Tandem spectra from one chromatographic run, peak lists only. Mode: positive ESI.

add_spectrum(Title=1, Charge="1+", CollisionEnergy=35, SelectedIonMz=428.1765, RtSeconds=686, Mz=[265.9847], int=[100])

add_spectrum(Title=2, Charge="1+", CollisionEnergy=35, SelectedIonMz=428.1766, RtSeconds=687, Mz=[265.9909], int=[100])

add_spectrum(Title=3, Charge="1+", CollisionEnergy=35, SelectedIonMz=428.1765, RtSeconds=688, Mz=[266.0015], int=[100])

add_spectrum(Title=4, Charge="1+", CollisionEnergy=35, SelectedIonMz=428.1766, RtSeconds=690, Mz=[265.9887], int=[100])

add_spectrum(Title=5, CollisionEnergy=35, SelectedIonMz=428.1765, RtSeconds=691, Mz=[266.0294,267.1737,381.0123], int=[100,3,3])

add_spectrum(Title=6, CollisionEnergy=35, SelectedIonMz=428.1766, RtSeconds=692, Mz=[266.0070,380.9442,411.0215], int=[100,4,3])

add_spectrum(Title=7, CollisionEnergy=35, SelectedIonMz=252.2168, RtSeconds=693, Mz=[172.9714,174.0788,175.0148,197.1336,206.9753,208.0390,210.0489,211.0976,232.9381,235.0147], int=[4,2,5,2,100,10,2,2,2,5])

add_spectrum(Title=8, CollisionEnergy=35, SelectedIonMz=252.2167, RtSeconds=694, Mz=[175.1064,197.1405,207.0363,207.9865,211.0014,233.0365,234.1885,235.0522], int=[4,2,100,12,2,3,3,4])

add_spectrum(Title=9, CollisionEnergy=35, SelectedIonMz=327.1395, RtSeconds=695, Mz=[148.0667,149.0231,166.1091,180.1196,250.9308,281.0230,285.0905,285.9863,309.7920,310.8268,317.3369], int=[17,4,7,4,8,2,5,2,100,3,2])

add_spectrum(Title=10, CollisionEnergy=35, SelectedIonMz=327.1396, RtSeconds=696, Mz=[146.9827,148.0191,148.9685,165.9933,174.9490,180.0921,250.9435,269.2766,281.0366,285.0252,285.8651,293.0299,308.3250,309.7925,317.1364], int=[2,18,7,8,2,4,9,3,2,3,4,2,3,100,3])

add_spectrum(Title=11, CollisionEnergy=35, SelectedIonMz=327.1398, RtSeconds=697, Mz=[103.0269,148.0460,149.0815,166.1040,174.9803,180.0793,250.9231,256.9229,269.1760,270.2274,281.0189,284.8870,285.8768,286.9164,292.9402,308.1785,309.2057,309.9268], int=[3,26,12,11,3,7,14,3,5,3,4,10,4,4,3,3,25,100])

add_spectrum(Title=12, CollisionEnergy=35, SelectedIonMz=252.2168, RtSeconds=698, Mz=[175.1449,197.2027,205.0291,207.0394,208.1752,211.0231,233.1020,234.1662,235.0294], int=[4,2,2,100,8,2,2,2,4])

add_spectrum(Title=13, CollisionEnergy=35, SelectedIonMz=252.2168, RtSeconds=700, Mz=[175.0680,207.0110,207.9836,224.8903,235.0155], int=[3,100,8,3,4])

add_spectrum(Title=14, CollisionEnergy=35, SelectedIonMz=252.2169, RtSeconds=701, Mz=[173.2201,175.1757,193.0950,197.1318,207.0100,208.0171,210.0833,232.9295,234.9740], int=[3,4,3,3,100,11,2,3,4])

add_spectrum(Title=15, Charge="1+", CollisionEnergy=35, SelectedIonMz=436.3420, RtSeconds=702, Mz=[149.0581,279.0261,388.9778,390.9494,392.0421], int=[2,2,3,100,12])

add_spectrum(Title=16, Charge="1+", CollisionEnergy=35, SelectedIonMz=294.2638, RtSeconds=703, Mz=[173.1116,249.0782,250.1277], int=[3,100,15])

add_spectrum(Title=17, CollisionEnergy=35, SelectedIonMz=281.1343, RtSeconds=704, Mz=[144.9298,162.8306,180.0399,235.0352,264.0772,265.0922], int=[6,14,47,2,100,8])

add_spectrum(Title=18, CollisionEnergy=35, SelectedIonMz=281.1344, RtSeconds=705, Mz=[145.0143,162.8980,180.1491,264.0790,265.0935], int=[7,17,46,100,7])

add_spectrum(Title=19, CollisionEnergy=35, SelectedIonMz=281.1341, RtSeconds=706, Mz=[145.0690,162.8840,180.0408,181.1197,264.1025,265.1309], int=[6,15,50,2,100,7])

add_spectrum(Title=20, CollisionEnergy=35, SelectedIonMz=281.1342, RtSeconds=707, Mz=[145.0732,162.8956,180.0704,181.1605,236.9287,264.0925,265.1583], int=[6,15,47,3,3,100,8])

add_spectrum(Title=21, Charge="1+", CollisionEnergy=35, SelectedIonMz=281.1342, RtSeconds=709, Mz=[144.9591,162.8065,180.1095,181.2123,236.7875,263.1710,264.1396,265.2177], int=[7,14,49,3,3,3,100,9])

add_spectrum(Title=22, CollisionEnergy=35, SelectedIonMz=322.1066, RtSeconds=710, Mz=[158.0039,175.0763,176.0169,193.0731,194.0761,233.0390,304.0609], int=[7,3,13,100,7,4,7])

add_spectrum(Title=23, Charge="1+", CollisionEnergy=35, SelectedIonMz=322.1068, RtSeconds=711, Mz=[158.0103,175.1786,176.0360,192.9909,194.1358,233.0396,304.0367], int=[7,3,13,100,6,5,6])

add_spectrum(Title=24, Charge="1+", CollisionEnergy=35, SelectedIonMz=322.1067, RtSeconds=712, Mz=[158.0038,175.0321,176.0721,193.0474,194.0798,233.1404,304.1897], int=[6,2,12,100,7,4,5])

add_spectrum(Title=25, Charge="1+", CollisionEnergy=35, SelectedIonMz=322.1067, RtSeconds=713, Mz=[158.0662,175.0843,176.0785,193.0717,194.1528,233.0638,304.1472], int=[5,3,13,100,8,5,5])

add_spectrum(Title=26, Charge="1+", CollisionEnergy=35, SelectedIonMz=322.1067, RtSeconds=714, Mz=[158.0828,176.0551,193.0805,194.0806,233.0359,304.1193], int=[7,12,100,8,5,5])

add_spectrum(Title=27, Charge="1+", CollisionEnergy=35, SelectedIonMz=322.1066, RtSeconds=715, Mz=[158.0005,175.0261,176.0349,193.0864,194.1664,233.0267,304.0975], int=[6,3,12,100,7,5,7])

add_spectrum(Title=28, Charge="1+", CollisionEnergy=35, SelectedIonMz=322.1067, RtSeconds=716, Mz=[158.0150,175.1738,176.0878,193.0726,194.0847,233.0962,304.1834], int=[8,3,11,100,7,5,6])

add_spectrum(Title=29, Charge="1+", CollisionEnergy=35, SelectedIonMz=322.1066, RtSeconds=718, Mz=[158.0433,174.9971,176.0088,192.9757,194.1065,232.9971,304.0999], int=[7,3,12,100,7,5,5])

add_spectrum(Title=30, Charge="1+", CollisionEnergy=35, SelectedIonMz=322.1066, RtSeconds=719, Mz=[158.0167,175.0889,176.1490,193.0054,194.1177,233.1127,304.0530], int=[6,3,12,100,6,5,5])

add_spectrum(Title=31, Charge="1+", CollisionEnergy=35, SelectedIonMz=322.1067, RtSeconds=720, Mz=[158.0733,175.1257,176.0807,193.0094,194.0476,233.0370,304.1180], int=[6,2,13,100,6,4,5])

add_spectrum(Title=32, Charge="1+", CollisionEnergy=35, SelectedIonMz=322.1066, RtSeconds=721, Mz=[158.0832,175.0990,176.1162,193.0679,194.0829,233.1296,304.1667], int=[6,3,11,100,6,4,6])

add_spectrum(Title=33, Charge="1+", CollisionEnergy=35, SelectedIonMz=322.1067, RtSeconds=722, Mz=[158.0276,176.0317,193.0243,194.0540,232.9943,304.0996], int=[7,11,100,8,5,6])

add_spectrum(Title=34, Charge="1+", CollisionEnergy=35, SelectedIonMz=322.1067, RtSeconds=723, Mz=[157.9850,175.0921,176.1521,193.0662,194.0593,233.0489,304.1317], int=[6,3,12,100,7,4,5])

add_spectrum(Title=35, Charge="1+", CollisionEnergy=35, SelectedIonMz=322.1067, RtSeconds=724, Mz=[158.0229,175.0279,176.0288,193.0388,193.9818,233.0402,304.1047], int=[7,2,12,100,7,4,7])

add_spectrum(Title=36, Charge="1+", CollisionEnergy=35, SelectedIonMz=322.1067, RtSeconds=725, Mz=[157.9998,175.0676,176.0181,193.0514,194.0668,233.0863,304.0977], int=[7,3,14,100,7,4,6])

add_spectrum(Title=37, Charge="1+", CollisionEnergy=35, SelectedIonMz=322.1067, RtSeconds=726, Mz=[158.0072,175.2209,176.0589,193.0044,194.0323,233.0658,304.1151], int=[6,3,11,100,8,5,6])

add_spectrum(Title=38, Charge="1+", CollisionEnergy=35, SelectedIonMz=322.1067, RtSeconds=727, Mz=[158.0091,175.0700,176.0166,192.9926,193.9880,232.9918,304.1033], int=[7,3,13,100,7,4,5])

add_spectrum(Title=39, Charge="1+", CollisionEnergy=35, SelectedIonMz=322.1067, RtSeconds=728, Mz=[158.1005,175.0653,176.0241,192.9943,194.0383,232.9697,304.1652], int=[7,3,13,100,8,5,6])

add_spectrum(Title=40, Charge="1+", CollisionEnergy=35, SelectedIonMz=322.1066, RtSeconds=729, Mz=[158.1179,175.0798,176.0389,193.0040,194.0337,233.1476,304.0461], int=[6,2,12,100,7,4,5])

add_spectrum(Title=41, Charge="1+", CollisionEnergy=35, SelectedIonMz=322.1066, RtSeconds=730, Mz=[158.1441,175.0267,176.0205,192.9991,194.0017,233.0279,304.1160], int=[7,3,15,100,8,4,6])

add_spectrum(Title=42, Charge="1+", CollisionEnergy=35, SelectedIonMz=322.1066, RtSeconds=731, Mz=[158.1018,175.0066,176.0015,193.0572,194.0801,233.0135,304.0772], int=[7,3,12,100,6,4,6])

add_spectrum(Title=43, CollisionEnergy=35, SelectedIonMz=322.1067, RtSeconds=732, Mz=[158.0183,175.1015,176.0191,193.0085,194.1316,232.9868,304.0977], int=[7,3,12,100,7,5,6])

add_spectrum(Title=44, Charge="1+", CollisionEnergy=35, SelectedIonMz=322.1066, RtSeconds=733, Mz=[158.0255,175.0699,176.0437,193.0103,194.1075,233.1342,304.0530], int=[7,3,12,100,6,4,6])

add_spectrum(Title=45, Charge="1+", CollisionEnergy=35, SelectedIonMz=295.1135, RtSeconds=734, Mz=[130.0005,148.0656,249.0454,250.1716], int=[4,100,26,4])

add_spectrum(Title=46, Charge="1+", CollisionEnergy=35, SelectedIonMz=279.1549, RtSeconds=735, Mz=[86.0343,88.0483,130.0737,132.0728,148.0286], int=[6,3,4,81,100])

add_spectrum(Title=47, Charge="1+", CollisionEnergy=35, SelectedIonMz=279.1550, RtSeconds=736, Mz=[130.1108,132.0642,147.9796], int=[3,84,100])

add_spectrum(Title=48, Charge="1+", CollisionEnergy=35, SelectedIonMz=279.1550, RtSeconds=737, Mz=[86.0968,130.0430,132.0863,148.0310], int=[7,4,87,100])

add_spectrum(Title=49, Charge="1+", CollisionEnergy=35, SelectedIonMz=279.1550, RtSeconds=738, Mz=[86.0340,88.0380,129.9114,132.0639,148.0031], int=[6,2,5,83,100])

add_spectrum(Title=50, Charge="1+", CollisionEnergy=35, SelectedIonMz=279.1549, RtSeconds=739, Mz=[86.0917,88.0739,130.0422,132.0465,147.9805], int=[6,2,5,79,100])

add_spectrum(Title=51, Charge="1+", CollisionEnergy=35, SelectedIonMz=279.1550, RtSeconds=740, Mz=[86.0178,87.9904,130.0699,132.0180,147.9735], int=[7,2,4,80,100])

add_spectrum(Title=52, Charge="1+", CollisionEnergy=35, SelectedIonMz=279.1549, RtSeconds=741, Mz=[86.0511,87.9923,130.1367,132.0318,147.9902], int=[5,2,4,86,100])

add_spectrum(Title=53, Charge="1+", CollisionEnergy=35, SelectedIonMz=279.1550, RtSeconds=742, Mz=[86.0956,130.1102,132.1030,148.0261], int=[6,4,83,100])

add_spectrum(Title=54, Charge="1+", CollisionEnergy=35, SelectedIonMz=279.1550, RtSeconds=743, Mz=[86.0527,87.9974,129.9658,132.0195,147.9505], int=[7,2,4,83,100])

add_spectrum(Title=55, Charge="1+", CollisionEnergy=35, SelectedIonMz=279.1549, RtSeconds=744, Mz=[87.9782,130.0301,132.0662,147.9889], int=[2,4,83,100])

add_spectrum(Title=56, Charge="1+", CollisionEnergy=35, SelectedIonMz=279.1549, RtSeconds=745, Mz=[86.0645,88.0525,129.9495,132.0267,147.9555], int=[6,2,4,77,100])

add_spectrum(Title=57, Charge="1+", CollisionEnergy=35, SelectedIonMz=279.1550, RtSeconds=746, Mz=[86.0654,88.1005,130.0549,132.0749,148.0362,204.9777], int=[6,3,4,83,100,2])

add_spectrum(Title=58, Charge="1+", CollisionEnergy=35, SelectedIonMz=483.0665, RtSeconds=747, Mz=[272.9757,308.1579,334.1858,335.0158], int=[4,2,21,100])

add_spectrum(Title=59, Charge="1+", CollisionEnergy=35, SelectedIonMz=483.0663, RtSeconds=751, Mz=[272.9935,334.9231], int=[3,100])

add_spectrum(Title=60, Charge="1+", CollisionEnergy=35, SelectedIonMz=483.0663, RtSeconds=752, Mz=[272.9462,334.9825,336.0037], int=[3,100,3])

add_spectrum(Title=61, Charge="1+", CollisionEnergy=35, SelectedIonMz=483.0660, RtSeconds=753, Mz=[272.9191,335.0208,335.9377], int=[2,100,3])

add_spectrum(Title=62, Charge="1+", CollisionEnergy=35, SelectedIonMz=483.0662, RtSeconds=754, Mz=[272.8993,334.9578,336.0484], int=[3,100,4])

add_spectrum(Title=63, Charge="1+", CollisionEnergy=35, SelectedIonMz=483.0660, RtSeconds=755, Mz=[272.9136,334.9213,335.9374], int=[3,100,4])

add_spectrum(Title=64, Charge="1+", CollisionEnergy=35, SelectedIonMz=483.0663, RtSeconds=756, Mz=[272.9586,334.9756,336.0763], int=[3,100,4])

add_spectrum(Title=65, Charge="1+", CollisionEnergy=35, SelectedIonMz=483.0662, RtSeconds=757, Mz=[272.9098,334.9831], int=[3,100])

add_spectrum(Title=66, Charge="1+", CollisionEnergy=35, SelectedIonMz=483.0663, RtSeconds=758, Mz=[272.9736,335.0182,335.9158], int=[3,100,3])

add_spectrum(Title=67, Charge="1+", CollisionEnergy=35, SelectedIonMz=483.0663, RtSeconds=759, Mz=[272.9399,334.9710,335.9401], int=[3,100,5])

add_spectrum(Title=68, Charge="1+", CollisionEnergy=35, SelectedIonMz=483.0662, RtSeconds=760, Mz=[272.9519,334.9758], int=[3,100])

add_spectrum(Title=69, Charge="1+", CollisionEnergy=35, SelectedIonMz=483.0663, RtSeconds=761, Mz=[272.8871,334.9633,336.0117], int=[3,100,4])

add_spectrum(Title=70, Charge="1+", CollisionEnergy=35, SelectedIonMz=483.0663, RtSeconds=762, Mz=[273.0213,335.0061,336.1054], int=[3,100,2])

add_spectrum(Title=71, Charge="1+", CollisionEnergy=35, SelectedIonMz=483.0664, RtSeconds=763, Mz=[272.9496,334.9898,335.9867], int=[3,100,3])

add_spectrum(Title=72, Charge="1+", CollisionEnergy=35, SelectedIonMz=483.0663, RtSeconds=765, Mz=[272.9024,334.9677,336.0699], int=[3,100,2])

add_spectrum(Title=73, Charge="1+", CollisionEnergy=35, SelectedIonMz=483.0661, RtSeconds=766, Mz=[273.0465,334.9361,336.0886], int=[3,100,3])

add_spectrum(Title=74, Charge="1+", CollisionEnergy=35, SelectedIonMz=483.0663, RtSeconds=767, Mz=[273.0049,334.9556,336.0113], int=[3,100,3])

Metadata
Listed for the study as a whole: Lotus japonicus, blank sample
Mass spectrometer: LTQ-FT (Thermo Fisher Scientific)
This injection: organism: Lotus japonicus; ecotype: MG-20; tissue: flower
Data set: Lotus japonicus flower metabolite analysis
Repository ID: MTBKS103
